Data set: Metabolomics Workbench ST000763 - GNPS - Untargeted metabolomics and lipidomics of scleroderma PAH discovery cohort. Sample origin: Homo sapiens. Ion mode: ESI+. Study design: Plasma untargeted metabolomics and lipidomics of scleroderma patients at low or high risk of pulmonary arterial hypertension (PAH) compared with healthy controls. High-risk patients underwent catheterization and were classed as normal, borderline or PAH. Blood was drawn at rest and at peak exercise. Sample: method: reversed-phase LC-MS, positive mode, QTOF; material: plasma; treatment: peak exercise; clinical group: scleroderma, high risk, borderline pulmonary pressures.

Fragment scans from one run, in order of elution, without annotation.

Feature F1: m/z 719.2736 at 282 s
99.0918 Th / 2; 184.0723 Th / 19; 367.0966 Th / 2; 391.1298 Th / 1; 603.1978 Th / 1; 621.3141 Th / 1; 659.2435 Th / 2; 659.2703 Th / 1; 701.5548 Th / 3; 719.2749 Th / 100

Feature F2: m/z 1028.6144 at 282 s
509.1815 Th / 6; 565.2445 Th / 8; 621.3090 Th / 100; 638.3360 Th / 36; 1028.6088 Th / 13

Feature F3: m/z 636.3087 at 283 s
321.1632 Th / 7; 337.1634 Th / 5; 453.1208 Th / 6; 509.1854 Th / 6; 522.9562 Th / 4; 619.2941 Th / 100; 621.2705 Th / 5; 621.3080 Th / 18

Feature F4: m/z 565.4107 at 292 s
129.0550 Th / 11; 147.0634 Th / 6; 223.0503 Th / 11; 271.2061 Th / 4; 279.1135 Th / 12; 307.1089 Th / 5; 335.1780 Th / 13; 413.3250 Th / 100; 431.3365 Th / 48; 453.1233 Th / 19; 479.1786 Th / 8; 509.1832 Th / 83; 535.2299 Th / 6; 547.4076 Th / 9; 565.4044 Th / 76

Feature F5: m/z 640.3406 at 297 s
455.1341 Th / 4; 510.1886 Th / 9; 511.1933 Th / 14; 567.2606 Th / 11; 623.3149 Th / 100; 640.3416 Th / 19

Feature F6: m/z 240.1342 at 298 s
84.0838 Th / 7; 85.0411 Th / 27; 88.1129 Th / 4; 114.0276 Th / 4; 127.0865 Th / 72; 149.0228 Th / 5; 153.1062 Th / 5; 156.0470 Th / 5; 164.0794 Th / 7; 195.1215 Th / 6; 198.0903 Th / 10; 198.1251 Th / 8; 198.1590 Th / 6; 223.1178 Th / 9; 223.1533 Th / 8; 240.1378 Th / 100

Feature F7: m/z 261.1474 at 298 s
54.9864 Th / 12; 88.1111 Th / 17; 98.9753 Th / 100; 99.9784 Th / 16; 102.1258 Th / 20; 140.0046 Th / 85; 140.9559 Th / 10; 141.0079 Th / 35; 158.9954 Th / 41; 159.0331 Th / 83; 159.9089 Th / 10; 160.0485 Th / 15; 178.0767 Th / 16; 199.1711 Th / 23; 200.0575 Th / 11; 201.0219 Th / 43; 201.0654 Th / 81; 202.1140 Th / 23; 219.0476 Th / 18; 220.0637 Th / 51; 220.1069 Th / 12; 226.1566 Th / 49

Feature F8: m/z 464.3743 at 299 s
74.0986 Th / 57; 88.1150 Th / 5; 149.0204 Th / 5; 343.0232 Th / 3; 417.3077 Th / 7; 419.3616 Th / 3; 447.0944 Th / 4; 447.1183 Th / 5; 464.3793 Th / 100

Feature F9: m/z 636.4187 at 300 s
88.1129 Th / 13; 257.1868 Th / 4; 281.1008 Th / 4; 281.1319 Th / 7; 451.1024 Th / 4; 563.2321 Th / 21; 619.2967 Th / 82; 636.4148 Th / 100

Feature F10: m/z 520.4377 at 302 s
88.1132 Th / 78; 102.1283 Th / 4; 447.2688 Th / 3; 503.2857 Th / 3; 503.3146 Th / 8; 520.4342 Th / 100

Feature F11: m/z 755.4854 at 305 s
514.4581 Th / 11; 638.4529 Th / 24; 697.5252 Th / 66; 755.4846 Th / 100

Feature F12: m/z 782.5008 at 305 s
514.4584 Th / 7; 638.4503 Th / 20; 697.5236 Th / 73; 782.4998 Th / 100

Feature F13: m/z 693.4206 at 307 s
59.0629 Th / 1; 88.1135 Th / 12; 89.1150 Th / 1; 184.0791 Th / 1; 261.1021 Th / 2; 303.1237 Th / 1; 329.9474 Th / 2; 413.2683 Th / 2; 573.2801 Th / 2; 577.5326 Th / 1; 578.5246 Th / 3; 582.2367 Th / 1; 591.2698 Th / 1; 596.2336 Th / 1; 630.4310 Th / 1; 631.1772 Th / 1; 633.1785 Th / 3; 633.2902 Th / 1; 633.3519 Th / 1; 633.4309 Th / 1; 640.1718 Th / 1; 693.4199 Th / 100

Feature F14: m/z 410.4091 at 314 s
59.0621 Th / 53; 88.1140 Th / 8; 113.1341 Th / 6; 149.0249 Th / 79; 150.0270 Th / 82; 151.0265 Th / 43; 151.1424 Th / 7; 167.0349 Th / 22; 169.0399 Th / 18; 197.1228 Th / 8; 226.1448 Th / 15; 238.1477 Th / 16; 239.1397 Th / 9; 280.1607 Th / 9; 281.1707 Th / 8; 327.1657 Th / 10; 351.2247 Th / 11; 375.3452 Th / 22; 393.2896 Th / 100; 393.3083 Th / 43; 393.3655 Th / 17; 410.4124 Th / 85

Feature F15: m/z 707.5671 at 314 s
184.0756 Th / 1; 494.4953 Th / 2; 500.4769 Th / 2; 524.4988 Th / 14; 648.4951 Th / 26; 707.5644 Th / 100

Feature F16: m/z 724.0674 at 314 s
540.4719 Th / 26; 541.4780 Th / 65; 664.4673 Th / 38; 665.4705 Th / 100

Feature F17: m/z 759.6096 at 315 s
184.0733 Th / 22; 701.5575 Th / 100; 759.6044 Th / 25

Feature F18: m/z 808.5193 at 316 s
540.4731 Th / 8; 663.4732 Th / 3; 664.4667 Th / 18; 723.5398 Th / 68; 808.5181 Th / 100

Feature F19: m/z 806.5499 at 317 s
184.0729 Th / 11; 414.2687 Th / 1; 415.2734 Th / 1; 537.3397 Th / 1; 550.3531 Th / 1; 621.4345 Th / 1; 660.4600 Th / 1; 661.4665 Th / 18; 665.4661 Th / 1; 705.5283 Th / 1; 706.4598 Th / 1; 724.5415 Th / 4; 760.5428 Th / 1; 806.5477 Th / 100

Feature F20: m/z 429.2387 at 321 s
88.1138 Th / 4; 102.1244 Th / 2; 137.0985 Th / 2; 163.1111 Th / 6; 165.0905 Th / 37; 177.0942 Th / 3; 193.1232 Th / 2; 205.1213 Th / 7; 219.1381 Th / 5; 233.1546 Th / 5; 247.1637 Th / 2; 289.2138 Th / 2; 342.1931 Th / 2; 383.3307 Th / 3; 401.3285 Th / 5; 411.3663 Th / 3; 429.2387 Th / 100

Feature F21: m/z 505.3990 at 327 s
59.0633 Th / 50; 115.0935 Th / 4; 321.1333 Th / 3; 404.2340 Th / 3; 470.3782 Th / 14; 505.3982 Th / 100

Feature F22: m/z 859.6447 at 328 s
413.2656 Th / 100; 469.3267 Th / 8; 469.3605 Th / 14; 777.5214 Th / 5

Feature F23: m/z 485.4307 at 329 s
59.0635 Th / 29; 88.1155 Th / 2; 429.3472 Th / 2; 452.3503 Th / 2; 467.3513 Th / 1; 485.4307 Th / 100

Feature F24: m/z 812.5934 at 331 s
184.0724 Th / 12; 752.5206 Th / 16; 754.5356 Th / 100; 812.5814 Th / 41

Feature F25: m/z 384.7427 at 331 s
86.0977 Th / 4; 163.0118 Th / 4; 319.1964 Th / 100; 337.2031 Th / 6; 367.3397 Th / 7; 367.3628 Th / 5; 384.7448 Th / 37

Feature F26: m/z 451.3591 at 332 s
59.0628 Th / 17; 60.0682 Th / 4; 60.0825 Th / 6; 71.0904 Th / 1; 88.1163 Th / 1; 100.1087 Th / 2; 102.1287 Th / 9; 149.0193 Th / 2; 151.0746 Th / 2; 165.0888 Th / 1; 177.0957 Th / 1; 350.3432 Th / 1; 352.3570 Th / 20; 368.1827 Th / 1; 391.3209 Th / 4; 392.2740 Th / 1; 392.2942 Th / 6; 409.3313 Th / 5; 433.3544 Th / 2; 451.3564 Th / 100

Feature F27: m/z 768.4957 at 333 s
162.9532 Th / 5; 184.0726 Th / 100; 627.5295 Th / 6; 709.4207 Th / 57; 752.5181 Th / 4; 766.0164 Th / 5

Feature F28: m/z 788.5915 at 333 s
184.0718 Th / 15; 599.5036 Th / 20; 730.5380 Th / 100

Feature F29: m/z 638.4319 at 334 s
88.1138 Th / 30; 335.1761 Th / 2; 453.1204 Th / 2; 509.1837 Th / 10; 565.2493 Th / 6; 621.3099 Th / 40; 638.4322 Th / 100

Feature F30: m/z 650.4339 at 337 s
88.1109 Th / 3; 100.1123 Th / 16; 177.0674 Th / 4; 184.0674 Th / 3; 551.3193 Th / 5; 563.3678 Th / 3; 563.4203 Th / 6; 563.4305 Th / 3; 650.4318 Th / 100

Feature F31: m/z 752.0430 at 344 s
184.0724 Th / 31; 185.0770 Th / 5; 542.4894 Th / 15; 569.4575 Th / 6; 574.4761 Th / 4; 595.4347 Th / 5; 666.4820 Th / 30; 667.4841 Th / 5; 703.5549 Th / 8; 703.5844 Th / 7; 704.5710 Th / 26; 705.5817 Th / 22; 706.5861 Th / 9; 719.4632 Th / 14; 725.5536 Th / 100; 726.5602 Th / 15; 752.0424 Th / 37

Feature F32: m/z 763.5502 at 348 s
184.0730 Th / 30; 185.0780 Th / 5; 622.4920 Th / 8; 703.5745 Th / 34; 704.5740 Th / 15; 705.5775 Th / 100; 725.5577 Th / 13; 733.5382 Th / 5; 763.5483 Th / 53

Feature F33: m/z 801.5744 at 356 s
184.0734 Th / 7; 219.1745 Th / 100; 784.5226 Th / 19

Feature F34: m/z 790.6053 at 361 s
184.0736 Th / 14; 369.3513 Th / 17; 404.3894 Th / 6; 732.5522 Th / 100; 790.5956 Th / 37

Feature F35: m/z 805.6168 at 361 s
184.0727 Th / 35; 414.2741 Th / 4; 415.2661 Th / 2; 600.5162 Th / 2; 621.4875 Th / 5; 622.4879 Th / 20; 732.5507 Th / 3; 745.4781 Th / 5; 746.4811 Th / 23; 769.4843 Th / 1; 782.5670 Th / 14; 783.5741 Th / 4; 805.6127 Th / 100

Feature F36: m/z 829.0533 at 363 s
146.9827 Th / 6; 184.0733 Th / 5; 623.4993 Th / 9; 624.5079 Th / 7; 645.4839 Th / 100; 646.4856 Th / 79; 769.4745 Th / 96; 770.4768 Th / 87; 770.5603 Th / 5; 807.5723 Th / 7; 829.0530 Th / 27

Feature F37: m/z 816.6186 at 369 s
184.0726 Th / 14; 758.5657 Th / 100; 816.6069 Th / 27

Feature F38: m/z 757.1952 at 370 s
125.0028 Th / 5; 184.0715 Th / 100; 185.0774 Th / 21; 575.4866 Th / 8

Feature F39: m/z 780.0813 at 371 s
146.9809 Th / 5; 184.0731 Th / 43; 185.0757 Th / 6; 575.4996 Th / 12; 597.4820 Th / 49; 721.4744 Th / 63; 758.5660 Th / 61; 759.5699 Th / 100; 760.5729 Th / 52

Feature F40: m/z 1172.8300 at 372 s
184.0740 Th / 8; 575.4968 Th / 5; 621.4775 Th / 10; 758.5662 Th / 67; 758.6107 Th / 4; 759.5301 Th / 6; 759.5672 Th / 16; 760.5685 Th / 4; 780.5430 Th / 71; 781.5513 Th / 29; 782.5615 Th / 52; 783.5380 Th / 5; 783.5608 Th / 26; 793.5673 Th / 3; 804.5504 Th / 52; 805.5205 Th / 7; 805.5516 Th / 33; 806.5778 Th / 6; 808.5878 Th / 16; 830.5314 Th / 5; 830.5629 Th / 21; 1172.8342 Th / 100

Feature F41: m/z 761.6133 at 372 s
184.0730 Th / 100; 185.0764 Th / 50; 186.0776 Th / 38; 187.0804 Th / 6; 759.1457 Th / 5

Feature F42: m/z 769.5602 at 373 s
184.0725 Th / 25; 597.4835 Th / 10; 721.4750 Th / 13; 758.5647 Th / 100; 759.5718 Th / 16

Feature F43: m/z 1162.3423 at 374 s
184.0717 Th / 7; 758.5652 Th / 100; 759.5681 Th / 16; 780.5469 Th / 16; 781.5535 Th / 14; 782.5669 Th / 12; 784.5864 Th / 12; 785.5855 Th / 4; 806.5557 Th / 7; 807.5538 Th / 7; 808.5834 Th / 45; 1162.3424 Th / 24

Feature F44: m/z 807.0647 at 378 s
146.9821 Th / 12; 184.0723 Th / 31; 601.5117 Th / 24; 602.5156 Th / 12; 623.4974 Th / 100; 624.5050 Th / 49; 747.4905 Th / 91; 748.4955 Th / 67; 782.5620 Th / 6; 784.5760 Th / 14; 785.5801 Th / 11; 786.5854 Th / 14; 787.5916 Th / 7; 804.5538 Th / 5; 805.5548 Th / 7; 807.0597 Th / 52

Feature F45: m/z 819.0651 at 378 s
146.9811 Th / 8; 184.0720 Th / 71; 623.4998 Th / 16; 647.4909 Th / 12; 647.5167 Th / 14; 747.4949 Th / 19; 748.5104 Th / 13; 760.5583 Th / 10; 768.5519 Th / 9; 772.4905 Th / 14; 780.5472 Th / 8; 784.5905 Th / 23; 785.5644 Th / 10; 785.5922 Th / 23; 786.5750 Th / 16; 806.5660 Th / 100; 807.5620 Th / 99; 808.5791 Th / 15; 808.6032 Th / 15; 809.5693 Th / 18; 810.5917 Th / 20; 819.0545 Th / 59

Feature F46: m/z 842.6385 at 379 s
184.0732 Th / 11; 784.5823 Th / 100; 842.6308 Th / 31

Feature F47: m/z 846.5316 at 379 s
184.0729 Th / 6; 663.4367 Th / 2; 758.5643 Th / 5; 759.5721 Th / 38; 787.4654 Th / 10; 788.5999 Th / 9; 846.5385 Th / 100

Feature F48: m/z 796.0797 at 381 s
184.0730 Th / 100; 623.4968 Th / 8; 624.5026 Th / 6; 747.4902 Th / 9; 748.4951 Th / 8; 784.5812 Th / 61; 785.5840 Th / 58; 786.5899 Th / 5; 796.0732 Th / 14

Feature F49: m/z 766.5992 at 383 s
184.0727 Th / 80; 339.2893 Th / 6; 526.3282 Th / 9; 580.5366 Th / 5; 581.5404 Th / 23; 625.5172 Th / 100; 764.1215 Th / 5

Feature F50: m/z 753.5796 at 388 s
570.5220 Th / 12; 579.5313 Th / 3; 580.5359 Th / 2; 581.5386 Th / 16; 694.5148 Th / 24; 742.5685 Th / 1; 753.5870 Th / 100

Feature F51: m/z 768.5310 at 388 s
184.0735 Th / 15; 579.5329 Th / 100; 751.5476 Th / 10

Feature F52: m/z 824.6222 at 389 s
184.0741 Th / 15; 766.5755 Th / 64; 824.6105 Th / 100

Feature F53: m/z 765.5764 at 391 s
579.5341 Th / 11; 580.5377 Th / 100; 706.4856 Th / 8

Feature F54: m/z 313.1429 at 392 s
91.0560 Th / 70; 121.0286 Th / 5; 149.0239 Th / 100; 205.0858 Th / 29; 239.0720 Th / 12

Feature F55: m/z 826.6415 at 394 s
184.0731 Th / 14; 768.5876 Th / 100; 826.6390 Th / 55

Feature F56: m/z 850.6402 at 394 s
184.0737 Th / 19; 185.0765 Th / 5; 761.5804 Th / 5; 762.5882 Th / 32; 763.5910 Th / 100; 782.5777 Th / 6; 791.4722 Th / 6; 792.5908 Th / 71

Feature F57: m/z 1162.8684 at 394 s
599.4974 Th / 4; 723.4951 Th / 11; 724.4904 Th / 5; 760.5886 Th / 10; 761.5904 Th / 9; 762.5914 Th / 5; 768.5868 Th / 5; 769.5869 Th / 6; 770.5856 Th / 5; 782.5625 Th / 100; 783.5688 Th / 50; 784.5751 Th / 7

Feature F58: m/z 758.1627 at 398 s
184.0735 Th / 100; 185.0766 Th / 10

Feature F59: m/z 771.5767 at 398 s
184.0735 Th / 100; 185.0765 Th / 17; 599.4993 Th / 5; 723.4907 Th / 8; 760.5827 Th / 57; 761.5864 Th / 5

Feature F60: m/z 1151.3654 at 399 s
184.0710 Th / 6; 760.5833 Th / 97; 761.5858 Th / 20; 782.5670 Th / 100; 783.5718 Th / 14; 1151.3634 Th / 56
